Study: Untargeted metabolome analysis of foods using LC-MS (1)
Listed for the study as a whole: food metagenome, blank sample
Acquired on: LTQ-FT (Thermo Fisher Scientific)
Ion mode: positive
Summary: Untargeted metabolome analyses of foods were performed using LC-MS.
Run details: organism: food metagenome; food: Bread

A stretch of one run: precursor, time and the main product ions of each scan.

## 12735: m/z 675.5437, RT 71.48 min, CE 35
ions = [(657.163,100.0),(347.289,72.9),(365.170,53.0),(644.499,32.8),(657.945,29.2),(665.678,24.6),(372.002,13.0),(381.321,11.2),(614.703,7.1),(435.467,7.0),(467.447,6.8),(303.210,6.8),(492.795,6.1),(371.360,5.3),(622.354,3.0),(528.100,3.0)]

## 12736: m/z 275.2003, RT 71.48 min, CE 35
ions = [(257.154,100.0),(239.264,53.9),(159.023,50.3),(173.152,27.1),(147.029,22.1),(145.113,18.4),(157.006,16.4),(161.102,14.0),(229.127,12.0),(133.103,11.6),(171.165,9.9),(183.158,9.3),(215.165,8.6),(197.153,7.5),(185.220,7.3),(203.150,6.3),(119.076,6.2),(175.038,6.1),(201.173,5.8),(130.988,5.0),(233.184,4.9),(219.247,4.7),(211.210,4.6),(104.972,4.4),(189.133,4.2),(169.155,3.9),(187.078,3.2),(121.068,2.9),(191.095,2.6),(148.969,2.4),(135.095,2.3),(90.913,2.3),(94.961,2.0),(247.117,1.9),(193.093,1.9),(205.031,1.8)]

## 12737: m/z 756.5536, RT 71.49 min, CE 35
ions = [(722.189,100.0),(692.143,61.9),(706.534,45.7),(630.045,40.5),(554.586,33.9),(571.527,31.2),(462.948,30.5),(664.041,29.0),(738.126,29.0),(680.130,28.2),(520.627,27.5),(368.224,24.9),(542.102,18.9),(576.726,18.5),(633.956,14.5),(538.729,14.1),(486.514,13.9),(615.041,13.7),(565.197,10.0),(718.168,9.7),(633.230,8.6),(693.851,8.5),(656.828,8.2),(505.381,7.8),(349.156,7.1),(496.560,7.1),(423.859,7.1),(445.224,6.3)]

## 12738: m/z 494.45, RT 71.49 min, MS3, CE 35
ions = [(240.130,100.0),(181.158,16.4),(476.559,7.4),(166.137,4.6),(311.526,1.7)]

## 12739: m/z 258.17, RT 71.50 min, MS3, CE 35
ions = [(103.961,100.0),(184.139,2.4),(254.704,1.7),(240.137,1.2)]

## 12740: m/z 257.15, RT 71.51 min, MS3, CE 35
ions = [(239.222,100.0),(185.149,35.1),(229.210,13.0),(214.990,12.8),(159.117,12.5),(187.048,12.2),(199.315,12.1),(171.029,10.6),(145.040,9.2),(147.032,8.8),(213.320,6.8),(125.097,6.2),(197.125,5.9),(169.159,5.0),(173.129,4.8),(114.191,4.6),(211.399,4.2),(188.998,3.3),(128.975,3.3),(105.020,2.9),(157.030,2.8),(131.215,2.6),(132.831,2.5),(190.982,2.4),(209.930,2.3),(183.079,2.1),(237.114,2.0),(141.058,1.9),(130.243,1.7),(97.161,1.3),(201.390,1.2),(111.094,1.1)]

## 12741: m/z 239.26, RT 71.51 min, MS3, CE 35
ions = [(197.191,100.0),(183.104,61.6),(211.224,49.7),(157.095,28.5),(169.062,24.5),(171.024,16.6),(145.078,15.1),(159.083,11.2),(209.478,9.0),(210.298,5.5),(155.140,5.1),(141.081,4.9),(224.093,2.2),(185.034,1.5),(128.791,1.5),(237.253,1.4),(132.990,1.3)]

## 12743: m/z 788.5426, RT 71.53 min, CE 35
ions = [(603.599,100.0),(602.951,5.2),(506.327,1.9),(443.098,1.2)]

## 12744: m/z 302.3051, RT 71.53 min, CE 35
ions = [(284.290,100.0),(266.374,4.3)]

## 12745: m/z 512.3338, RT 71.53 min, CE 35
ions = [(494.440,100.0),(258.172,56.9),(240.118,5.3),(184.087,4.9),(476.557,1.3),(456.287,1.0)]

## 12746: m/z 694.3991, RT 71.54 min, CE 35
ions = [(676.560,100.0),(414.808,96.7),(659.204,89.3),(353.386,86.8),(514.404,76.4),(648.206,68.6),(592.193,61.3),(682.349,58.6),(302.268,48.0),(303.201,42.8),(512.449,31.2),(539.432,31.2),(285.201,27.7),(335.291,19.8),(411.202,13.2),(497.103,11.2),(533.533,8.1)]

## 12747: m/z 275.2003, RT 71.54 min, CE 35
ions = [(257.206,100.0),(159.093,62.6),(239.230,55.7),(173.028,29.9),(147.092,21.3),(145.055,15.1),(157.076,14.7),(183.177,11.6),(161.070,11.3),(229.173,11.2),(171.145,9.9),(197.118,9.3),(211.057,8.4),(133.005,7.8),(215.092,7.6),(201.220,7.4),(169.123,6.8),(219.159,6.4),(203.131,6.1),(119.034,5.6),(90.903,5.5),(185.208,5.2),(149.054,4.9),(175.048,4.7),(189.130,4.6),(105.009,4.6),(187.188,4.6),(163.055,3.4),(143.072,2.7),(233.101,2.3),(141.010,2.2),(93.018,2.2),(155.011,2.2),(109.038,2.1),(193.175,2.1),(130.870,1.8)]

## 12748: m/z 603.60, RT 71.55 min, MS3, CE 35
ions = [(263.455,100.0),(265.239,65.2),(547.560,54.7),(319.252,44.8),(249.066,34.3),(247.154,32.3),(321.353,28.1),(511.610,26.6),(339.262,24.3),(543.803,23.2),(494.129,21.3),(177.112,19.9),(493.431,18.4),(217.105,16.4),(267.212,14.8),(529.648,13.9),(175.011,10.5),(189.217,10.5),(459.812,8.1),(255.366,7.0),(305.065,5.2)]

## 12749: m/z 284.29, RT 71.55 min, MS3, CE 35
ions = [(266.295,100.0),(254.394,46.6),(94.941,12.9),(108.952,10.6),(267.362,10.4),(96.943,9.2),(137.002,5.4),(111.021,5.3),(249.160,5.2),(123.005,3.5),(240.176,2.8),(164.983,2.2),(80.829,2.1),(207.132,2.0),(151.078,1.8),(226.367,1.6),(230.183,1.1)]

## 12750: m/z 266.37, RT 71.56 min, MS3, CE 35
ions = [(95.006,100.0),(123.114,89.9),(110.950,50.9),(212.288,41.9),(136.902,21.4),(126.048,11.4)]

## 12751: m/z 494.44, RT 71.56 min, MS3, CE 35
ions = [(240.143,100.0),(184.086,6.2),(181.023,6.1),(353.183,4.8),(476.587,3.8),(311.354,2.5),(287.598,1.4),(398.215,1.1)]

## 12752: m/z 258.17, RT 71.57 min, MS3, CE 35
ions = [(104.072,100.0),(85.853,4.7)]

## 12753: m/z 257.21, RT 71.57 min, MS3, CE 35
ions = [(239.264,100.0),(159.109,21.5),(185.150,21.2),(229.223,18.4),(173.121,12.5),(145.048,11.7),(211.174,9.6),(196.982,8.5),(183.032,8.5),(157.021,6.4),(187.372,6.1),(213.160,5.0),(171.212,4.6),(161.134,4.0),(215.158,3.5),(201.074,3.1),(203.381,3.0),(163.103,2.7),(210.232,2.4),(142.869,2.2),(131.047,2.2),(175.341,2.1),(198.955,2.0),(135.160,1.9),(121.245,1.7),(189.066,1.2)]

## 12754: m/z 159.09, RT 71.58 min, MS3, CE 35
ions = [(131.000,100.0),(117.004,49.9),(144.105,11.2),(92.957,8.6),(118.934,5.7),(104.908,2.9)]

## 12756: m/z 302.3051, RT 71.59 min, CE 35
ions = [(284.261,100.0),(266.331,3.8)]

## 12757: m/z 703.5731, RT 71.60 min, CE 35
ions = [(685.485,100.0),(686.602,14.4),(626.504,7.0),(684.246,1.5),(602.119,1.2)]

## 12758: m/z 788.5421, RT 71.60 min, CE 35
ions = [(603.570,100.0),(587.414,2.2),(778.987,1.8),(526.010,1.2)]

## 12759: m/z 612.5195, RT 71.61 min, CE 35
ions = [(302.347,100.0),(284.295,13.3),(595.523,9.5),(593.690,6.3),(266.261,5.7),(507.410,4.7),(603.094,4.5),(594.555,3.9),(548.911,1.8),(525.407,1.8),(311.186,1.7),(364.185,1.5),(478.735,1.5),(495.969,1.5),(529.838,1.5),(584.454,1.3),(260.156,1.3),(456.018,1.3),(363.357,1.2),(499.142,1.2),(479.533,1.1),(327.307,1.0)]

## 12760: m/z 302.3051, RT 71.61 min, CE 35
ions = [(285.290,100.0),(284.263,16.9),(267.306,4.3)]

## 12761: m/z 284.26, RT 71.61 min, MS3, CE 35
ions = [(266.310,100.0),(254.302,42.9),(267.249,16.0),(94.952,10.2),(123.002,7.1),(97.008,6.3),(109.043,6.2),(137.007,5.2),(240.333,4.2),(249.163,3.9),(125.085,3.6),(110.838,3.1),(151.135,2.6),(193.206,2.5),(207.048,1.6),(83.085,1.3),(80.995,1.2)]

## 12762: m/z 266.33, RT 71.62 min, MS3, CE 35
ions = [(212.201,100.0),(97.057,31.2),(153.159,30.1),(238.064,29.6),(170.348,22.8),(78.973,22.8),(84.009,21.4),(122.984,16.0),(97.962,12.7),(80.998,9.2)]

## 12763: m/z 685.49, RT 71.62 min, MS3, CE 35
ions = [(516.600,100.0),(487.884,99.9),(264.368,89.5),(502.698,75.5)]

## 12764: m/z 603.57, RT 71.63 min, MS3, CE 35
ions = [(384.869,100.0),(263.336,67.8),(529.958,32.7),(245.205,23.7),(283.571,17.1),(321.405,12.6),(265.136,10.2),(389.738,9.4),(267.401,8.6)]

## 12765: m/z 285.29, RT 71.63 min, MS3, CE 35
ions = [(267.319,100.0),(255.347,54.0),(268.382,12.5),(94.936,9.3),(108.953,6.9),(137.930,6.3),(96.895,5.4),(110.026,5.3),(124.115,4.8),(97.946,4.4),(250.357,3.4),(111.013,3.0),(151.165,2.8),(95.955,2.7),(254.259,2.5),(226.042,2.5),(123.019,2.4),(241.282,2.3),(214.080,1.7),(112.189,1.6),(194.185,1.6),(266.183,1.3),(136.957,1.3),(148.883,1.3),(84.689,1.2),(124.890,1.2),(224.191,1.1),(84.066,1.0)]

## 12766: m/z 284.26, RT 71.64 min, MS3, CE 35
ions = [(266.419,100.0),(95.031,15.3),(254.375,15.0),(249.312,11.7),(111.083,6.1),(170.394,4.0),(155.078,3.5),(109.205,3.4),(97.024,2.9),(125.095,2.9),(82.819,2.1),(193.385,2.1),(267.704,1.7),(213.285,1.4),(178.988,1.2)]

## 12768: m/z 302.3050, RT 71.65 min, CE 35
ions = [(284.249,100.0),(266.316,5.0)]

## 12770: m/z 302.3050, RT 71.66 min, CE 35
ions = [(285.320,100.0),(284.419,16.0),(267.416,4.3)]

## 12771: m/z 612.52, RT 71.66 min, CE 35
ions = [(302.361,100.0),(594.383,4.6),(595.425,3.4),(584.909,2.7),(442.913,1.9),(552.382,1.4),(603.431,1.1),(495.203,1.1)]

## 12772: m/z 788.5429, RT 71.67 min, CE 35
ions = [(603.503,100.0),(302.198,3.2),(750.300,1.0)]

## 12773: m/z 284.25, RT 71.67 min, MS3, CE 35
ions = [(266.284,100.0),(254.365,54.9),(267.309,17.2),(94.942,15.2),(108.866,9.1),(249.325,6.7),(123.103,6.7),(137.041,4.2),(97.015,3.8),(110.856,3.2),(124.929,2.5),(179.046,2.2),(212.157,2.0),(83.028,1.8),(240.348,1.8),(151.063,1.7),(81.011,1.4),(165.126,1.3),(193.267,1.2),(224.999,1.1),(213.084,1.0)]

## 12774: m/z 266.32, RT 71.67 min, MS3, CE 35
ions = [(226.924,100.0),(249.317,93.1),(137.087,91.8),(83.700,85.9),(110.723,76.0),(123.017,57.7),(95.006,55.6),(79.134,43.5),(80.963,23.6)]

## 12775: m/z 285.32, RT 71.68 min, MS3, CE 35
ions = [(267.264,100.0),(255.262,42.1),(268.295,10.7),(97.026,9.4),(109.020,6.3),(94.953,5.1),(109.972,4.5),(123.082,4.1),(123.952,3.6),(81.848,3.4),(95.903,3.2),(111.099,3.0),(98.079,2.7),(138.038,2.6),(124.981,2.6),(213.361,2.2),(250.384,2.2),(151.939,2.0),(140.272,2.0),(193.944,1.8),(214.194,1.8),(137.366,1.7),(165.160,1.5),(241.355,1.5),(255.997,1.4),(111.885,1.4),(180.080,1.4),(98.834,1.2),(82.822,1.2),(153.877,1.2)]

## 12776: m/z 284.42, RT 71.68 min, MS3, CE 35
ions = [(267.285,100.0),(266.280,46.6),(108.853,41.3),(254.299,16.2),(97.075,12.7),(111.091,9.5),(122.957,7.8),(249.240,6.5),(95.020,5.7),(255.326,4.3),(136.947,3.7),(151.036,2.9),(268.500,2.9),(136.212,2.1),(240.569,1.7),(97.999,1.5),(82.003,1.4),(80.943,1.4)]

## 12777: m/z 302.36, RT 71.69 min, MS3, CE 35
ions = [(284.257,100.0),(266.595,3.3),(269.280,1.2)]

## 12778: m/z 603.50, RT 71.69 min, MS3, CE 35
ions = [(263.336,100.0),(245.109,98.2),(341.226,46.1),(529.802,36.4),(567.640,35.6),(265.131,34.5),(271.352,29.6),(191.240,27.7),(182.566,25.3),(177.331,18.5),(283.472,13.8),(319.589,12.8),(333.333,12.6)]
